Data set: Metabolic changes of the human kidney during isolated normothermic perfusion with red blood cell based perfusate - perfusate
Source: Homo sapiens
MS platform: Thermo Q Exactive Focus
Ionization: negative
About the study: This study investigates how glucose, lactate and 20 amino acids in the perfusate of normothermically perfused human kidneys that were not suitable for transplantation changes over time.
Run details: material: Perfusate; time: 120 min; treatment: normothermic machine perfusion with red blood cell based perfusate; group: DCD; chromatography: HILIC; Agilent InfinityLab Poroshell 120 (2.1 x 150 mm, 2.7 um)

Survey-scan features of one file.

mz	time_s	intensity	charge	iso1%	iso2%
478.973	759	4.3e4	-	-	-
147.066	759	1.2e5	-	-	-
197.011	759	1.1e5	-	-	-
510.872	759	7.1e4	-	-	-
168.050	759	6.9e4	-	-	-
505.930	759	6.5e4	-	-	-
254.961	759	3.9e4	-	-	-
576.971	759	5.6e4	-	-	-
376.874	759	4.5e4	-	-	-
137.036	760	7.0e4	-	-	-
76.978	760	4.9e4	-	-	-
552.034	760	4.4e4	-	-	-
293.175	760	4.0e4	-	-	-
324.884	760	2.2e5	-	-	-
434.948	760	2.2e5	-	-	-
183.013	760	1.6e5	-	-	-
141.054	760	1.6e5	-	-	-
430.849	760	6.4e4	-	-	-
337.235	760	5.4e4	-	-	-
418.892	760	4.4e4	-	-	-
100.009	760	2.3e5	-	-	-
162.978	760	7.2e4	-	-	-
248.057	760	6.5e4	-	-	-
280.968	760	6.4e4	-	-	-
378.926	760	5.2e4	-	-	-
131.071	760	4.8e4	-	-	-
111.947	760	4.4e4	-	-	-
311.085	760	4.1e4	-	-	-
99.032	760	3.3e4	-	-	-
190.955	761	4.1e4	-	-	-
196.864	761	9.9e4	-	-	-
472.066	761	8.9e4	-	-	-
254.371	761	5.2e4	-	-	-
386.884	761	9.8e4	-	-	-
364.877	761	9.2e4	-	-	-
157.994	761	5.9e4	-	-	-
466.908	761	5.5e4	-	-	-
281.248	761	5.1e4	-	-	-
101.010	762	8.8e4	-	-	-
223.107	762	5.8e4	-	-	-
278.817	762	4.1e4	-	-	-
82.003	762	1.5e5	-	-	-
310.934	762	1.3e5	-	-	-
197.013	762	1.0e5	-	-	-
201.412	762	6.6e4	-	-	-
376.907	762	5.4e4	-	-	-
279.066	762	5.4e4	-	-	-
114.056	762	3.3e4	-	-	-
298.905	762	6.8e4	-	-	-
171.102	763	1.6e5	-	-	-
542.833	763	6.3e4	-	-	-
222.933	763	4.4e4	-	-	-
444.900	763	4.3e4	-	-	-
157.005	763	6.6e4	-	-	-
137.996	763	6.1e4	-	-	-
354.924	763	5.0e4	-	-	-
141.903	763	4.4e4	-	-	-
378.899	763	3.5e4	-	-	-
294.903	764	5.3e4	-	-	-
244.962	764	4.6e4	-	-	-
118.969	764	4.1e4	-	-	-
228.931	764	2.0e5	-	-	-
248.960	764	9.5e4	-	-	-
370.077	764	8.7e4	-	-	-
173.071	764	4.5e4	-	-	-
280.920	764	2.5e5	-	-	-
329.029	764	6.5e4	-	-	-
534.066	764	4.5e4	-	-	-
254.961	764	3.7e4	-	-	-
293.926	764	3.0e4	-	-	-
159.077	765	1.1e5	-	-	-
76.979	765	7.8e4	-	-	-
194.410	765	7.2e4	-	-	-
452.080	765	6.7e4	-	-	-
220.944	765	6.1e4	-	-	-
196.866	765	8.1e4	-	-	-
124.040	765	7.0e4	-	-	-
452.064	765	6.5e4	-	-	-
272.062	765	5.8e4	-	-	-
113.993	765	4.9e4	-	-	-
439.106	765	4.8e4	-	-	-
83.033	765	3.8e4	-	-	-
410.887	765	4.3e4	-	-	-
182.988	765	1.7e5	-	-	-
163.087	765	1.2e5	-	-	-
317.975	765	5.0e4	-	-	-
119.947	765	4.7e4	-	-	-
116.035	766	5.9e4	-	-	-
245.015	766	4.4e4	-	-	-
436.927	766	4.3e4	-	-	-
265.147	766	3.6e4	-	-	-
140.981	766	1.0e5	-	-	-
125.900	766	4.9e4	-	-	-
76.979	766	5.7e4	-	-	-
118.927	766	5.5e4	-	-	-
428.931	766	5.3e4	-	-	-
254.961	766	4.8e4	-	-	-
336.890	767	7.8e4	-	-	-
143.071	767	6.4e4	-	-	-
177.983	767	5.0e4	-	-	-
287.397	767	5.0e4	-	-	-
293.175	767	4.2e4	-	-	-
384.931	767	3.7e4	-	-	-
486.021	767	3.6e4	-	-	-
311.085	767	5.4e4	-	-	-
534.066	767	4.2e4	-	-	-
227.101	767	3.2e4	-	-	-
132.868	768	8.8e4	-	-	-
165.951	768	5.8e4	-	-	-
183.004	768	3.5e4	-	-	-
175.020	768	2.3e5	-	-	-
80.012	768	1.7e5	-	-	-
198.965	768	1.4e5	-	-	-
272.922	768	6.4e4	-	-	-
175.006	768	6.1e4	-	-	-
514.843	768	4.0e4	-	-	-
725.931	768	2.9e4	-	-	-
188.939	768	2.1e5	-	-	-
314.908	768	2.1e5	-	-	-
344.319	768	5.2e4	-	-	-
173.957	768	4.5e4	-	-	-
139.805	768	3.7e4	-	-	-
101.061	769	6.8e4	-	-	-
164.011	769	5.5e4	-	-	-
134.865	769	5.2e4	-	-	-
142.244	769	5.1e4	-	-	-
156.894	769	4.3e4	-	-	-
718.793	769	3.1e4	-	-	-
174.894	769	2.5e5	-	-	-
181.071	769	4.0e4	-	-	-
253.217	769	3.9e4	-	-	-
97.026	769	3.2e4	-	-	-
206.949	769	3.2e4	-	-	-
164.978	770	1.5e5	-	-	-
131.035	770	3.5e4	-	-	-
174.896	770	2.1e5	-	-	-
119.070	770	5.3e4	-	-	-
135.045	770	4.2e4	-	-	-
189.077	770	4.0e4	-	-	-
506.006	770	1.4e5	-	-	-
140.009	770	3.4e4	-	-	-
169.086	770	2.9e4	-	-	-
392.042	771	7.3e4	-	-	-
659.986	771	5.1e4	-	-	-
308.060	771	1.2e5	-	-	-
217.003	771	5.6e4	-	-	-
681.967	771	5.0e4	-	-	-
188.059	771	4.6e4	-	-	-
307.875	771	2.9e4	-	-	-
196.862	771	5.7e4	-	-	-
256.905	771	4.9e4	-	-	-
179.056	771	3.8e4	-	-	-
143.071	772	6.0e4	-	-	-
231.023	772	3.7e4	-	-	-
117.019	772	1.1e5	-	-	-
311.085	772	3.8e4	-	-	-
142.245	772	3.1e4	-	-	-
139.803	772	2.9e4	-	-	-
293.926	773	4.0e4	-	-	-
293.176	773	3.7e4	-	-	-
146.025	773	3.6e4	-	-	-
221.067	773	4.2e4	-	-	-
138.999	773	3.6e4	-	-	-
304.078	773	3.5e4	-	-	-
115.007	773	2.4e5	-	-	-
178.980	773	3.7e4	-	-	-
265.147	773	3.5e4	-	-	-
346.918	773	3.2e4	-	-	-
289.076	773	3.1e4	-	-	-
856.715	773	2.9e4	-	-	-
174.895	774	2.9e5	-	-	-
78.958	774	2.1e5	-	-	-
196.865	774	6.4e4	-	-	-
162.978	774	3.4e4	-	-	-
570.848	774	1.7e5	-	-	-
178.963	774	4.7e4	-	-	-
76.979	774	5.5e4	-	-	-
169.011	774	4.3e4	-	-	-
243.134	774	3.0e4	-	-	-
317.976	774	2.9e4	-	-	-
186.077	775	1.1e5	-	-	-
162.041	775	8.0e4	-	-	-
343.820	775	4.8e4	-	-	-
125.900	775	4.5e4	-	-	-
114.056	775	3.7e4	-	-	-
138.936	775	3.5e4	-	-	-
116.962	775	3.0e4	-	-	-
187.072	775	3.7e4	-	-	-
143.034	775	3.5e4	-	-	-
149.108	775	3.0e4	-	-	-
466.013	775	1.3e5	-	-	-
189.077	775	9.6e4	-	-	-
103.003	775	8.2e4	-	-	-
305.875	775	7.0e4	-	-	-
189.040	775	4.2e4	-	-	-
315.254	775	3.6e4	-	-	-
173.045	775	3.4e4	-	-	-
157.050	776	1.3e5	-	-	-
129.019	776	2.5e5	-	-	-
229.119	776	9.1e4	-	-	-
98.967	776	6.2e4	-	-	-
177.982	776	5.1e4	-	-	-
174.040	776	4.3e4	-	-	-
171.066	776	3.6e4	-	-	-
284.919	776	3.1e4	-	-	-
161.045	776	2.6e5	-	-	-
133.014	776	2.0e5	-	-	-
239.016	776	1.7e5	-	-	-
163.024	776	1.3e5	-	-	-
191.055	776	8.3e4	-	-	-
187.107	776	8.0e4	-	-	-
201.025	776	6.3e4	-	-	-
132.030	776	4.9e4	-	-	-
235.953	777	5.7e4	-	-	-
221.104	777	4.3e4	-	-	-
154.015	777	4.1e4	-	-	-
247.990	777	1.8e5	-	-	-
174.906	777	4.2e4	-	-	-
357.103	777	2.7e5	1	19	-
193.023	777	7.0e4	-	-	-
205.071	777	5.1e4	-	-	-
149.108	777	3.3e4	-	-	-
176.064	778	6.6e4	-	-	-
210.088	778	3.4e4	-	-	-
768.789	778	3.1e4	-	-	-
145.050	778	3.3e4	-	-	-
159.030	778	3.7e4	-	-	-
177.040	779	1.6e5	-	-	-
370.060	779	1.6e5	1	14	-
174.899	779	8.6e4	-	-	-
197.014	779	4.3e4	-	-	-
214.910	779	4.0e4	-	-	-
486.020	779	3.2e4	-	-	-
134.973	779	1.3e5	-	-	-
123.021	779	1.1e5	-	-	-
190.035	779	8.8e4	-	-	-
117.019	780	8.8e4	-	-	-
174.907	780	6.4e4	-	-	-
140.981	780	4.0e4	-	-	-
353.010	780	3.2e4	-	-	-
427.857	780	2.9e4	-	-	-
205.035	780	1.4e5	-	-	-
343.994	780	7.3e4	-	-	-
158.969	780	4.8e4	-	-	-
270.061	780	6.4e4	-	-	-
159.939	780	3.3e4	-	-	-
149.009	781	6.9e4	-	-	-
316.044	781	3.8e4	-	-	-
172.088	781	3.4e4	-	-	-
109.029	781	3.1e4	-	-	-
123.902	781	1.2e5	-	-	-
156.893	781	5.0e4	-	-	-
125.900	781	4.7e4	-	-	-
265.147	781	3.8e4	-	-	-
158.956	781	3.3e4	-	-	-
115.007	781	2.6e5	-	-	-
153.991	781	3.2e4	-	-	-
140.972	782	1.7e5	-	-	-
158.046	782	7.2e4	-	-	-
85.029	782	6.0e4	-	-	-
548.866	782	2.3e5	-	-	-
329.030	782	6.0e4	-	-	-
185.154	782	3.4e4	-	-	-
150.002	782	3.2e4	-	-	-
189.040	782	3.1e4	-	-	-
173.281	782	2.9e4	-	-	-
80.974	783	2.5e5	-	-	-
141.062	783	1.7e5	-	-	-
172.901	783	8.8e4	-	-	-
140.970	783	5.7e4	-	-	-
175.019	783	2.8e5	-	-	-
207.014	783	5.2e4	-	-	-
158.127	783	3.1e4	-	-	-
177.982	783	3.0e4	-	-	-
179.056	783	2.9e4	-	-	-
209.030	784	4.6e4	-	-	-
140.987	784	6.6e4	-	-	-
90.028	784	4.8e4	-	-	-
119.000	784	4.7e4	-	-	-
115.007	785	2.7e5	-	-	-
388.876	785	8.6e4	-	-	-
308.900	785	3.6e4	-	-	-
182.997	785	3.0e4	-	-	-
234.378	785	3.0e4	-	-	-
403.831	785	3.2e4	-	-	-
141.060	785	1.1e5	-	-	-
180.900	786	9.9e4	-	-	-
111.008	786	8.1e4	-	-	-
605.955	786	3.3e4	-	-	-
236.971	786	3.1e4	-	-	-
140.973	786	1.1e5	-	-	-
175.005	786	6.3e4	-	-	-
115.007	787	2.6e5	-	-	-
78.958	787	2.0e5	-	-	-
140.986	787	6.1e4	-	-	-
533.066	787	3.4e4	-	-	-
125.900	788	4.2e4	-	-	-
406.840	788	3.7e4	-	-	-
177.964	788	3.2e4	-	-	-
169.086	789	3.4e4	-	-	-
235.923	789	3.0e4	-	-	-
76.970	789	7.1e4	-	-	-
200.953	789	1.0e5	-	-	-
175.006	790	5.3e4	-	-	-
162.960	790	4.6e4	-	-	-
254.371	790	4.4e4	-	-	-
88.988	790	2.4e5	-	-	-
199.957	790	3.0e4	-	-	-
149.108	790	3.0e4	-	-	-
174.895	791	2.8e5	-	-	-
156.895	791	4.1e4	-	-	-
165.951	792	5.8e4	-	-	-
370.077	792	3.0e4	-	-	-
194.409	792	6.2e4	-	-	-
162.960	793	4.2e4	-	-	-
125.900	794	3.8e4	-	-	-
292.892	794	8.1e4	-	-	-
746.808	794	3.8e4	-	-	-
182.997	795	2.9e4	-	-	-
161.108	795	3.7e4	-	-	-
175.005	796	6.6e4	-	-	-
76.979	796	4.6e4	-	-	-
145.050	796	3.1e4	-	-	-
140.973	796	8.5e4	-	-	-
141.063	796	5.0e4	-	-	-
467.047	797	8.5e4	-	-	-
638.005	797	7.2e4	-	-	-
113.024	797	3.1e4	-	-	-
463.044	798	1.4e5	-	-	-
352.924	798	2.0e5	-	-	-
464.036	798	1.7e5	-	-	-
221.066	798	3.0e4	-	-	-
724.827	798	3.0e4	-	-	-
187.097	799	3.0e4	-	-	-
78.958	799	2.9e5	-	-	-
96.977	800	5.5e4	-	-	-
175.018	800	2.8e5	-	-	-
141.061	800	6.7e4	-	-	-
115.007	800	2.7e5	-	-	-
140.986	800	5.7e4	-	-	-
119.069	800	5.2e4	-	-	-
78.958	801	2.7e5	-	-	-
94.990	801	9.2e4	-	-	-
201.123	801	3.0e4	-	-	-
174.012	801	6.4e4	-	-	-
76.979	801	3.8e4	-	-	-
125.900	802	5.0e4	-	-	-
287.081	802	2.7e5	-	-	-
272.887	803	1.4e5	-	-	-
185.154	803	3.3e4	-	-	-
172.088	803	3.1e4	-	-	-
129.019	803	2.8e5	-	-	-
174.907	803	6.9e4	-	-	-
140.971	803	5.8e4	-	-	-
174.894	805	2.7e5	-	-	-
175.021	805	1.3e5	-	-	-
156.892	805	3.5e4	-	-	-
159.077	805	3.1e4	-	-	-
154.965	805	3.0e4	-	-	-
118.999	805	4.4e4	-	-	-
125.900	805	4.3e4	-	-	-
98.972	806	3.6e4	-	-	-
174.892	806	1.3e5	-	-	-
176.063	806	3.4e4	-	-	-
293.176	806	3.0e4	-	-	-
193.911	807	7.1e4	-	-	-
175.004	807	5.2e4	-	-	-
191.055	807	3.3e4	-	-	-
78.958	808	2.8e5	-	-	-
174.895	808	2.6e5	-	-	-
140.972	808	5.1e4	-	-	-
125.900	808	4.9e4	-	-	-
119.000	808	4.8e4	-	-	-
156.893	808	3.6e4	-	-	-
115.007	809	2.5e5	-	-	-
182.997	809	2.9e4	-	-	-
175.005	809	5.0e4	-	-	-
76.970	809	5.1e4	-	-	-
119.070	809	4.2e4	-	-	-
141.063	809	3.1e4	-	-	-
173.282	810	2.9e4	-	-	-
88.988	811	2.2e5	-	-	-
175.017	812	2.5e5	-	-	-
174.899	812	6.7e4	-	-	-
140.986	812	5.6e4	-	-	-
125.900	813	5.4e4	-	-	-
175.020	814	2.3e5	-	-	-
444.031	814	2.4e5	-	-	-
76.979	814	3.7e4	-	-	-
115.007	815	2.6e5	-	-	-
90.027	815	4.8e4	-	-	-
174.899	815	7.1e4	-	-	-
149.108	815	3.0e4	-	-	-
141.062	816	4.0e4	-	-	-
125.900	816	5.0e4	-	-	-
78.958	817	2.6e5	-	-	-
76.970	817	5.1e4	-	-	-
140.972	818	4.2e4	-	-	-
210.088	819	3.1e4	-	-	-
76.970	819	4.5e4	-	-	-
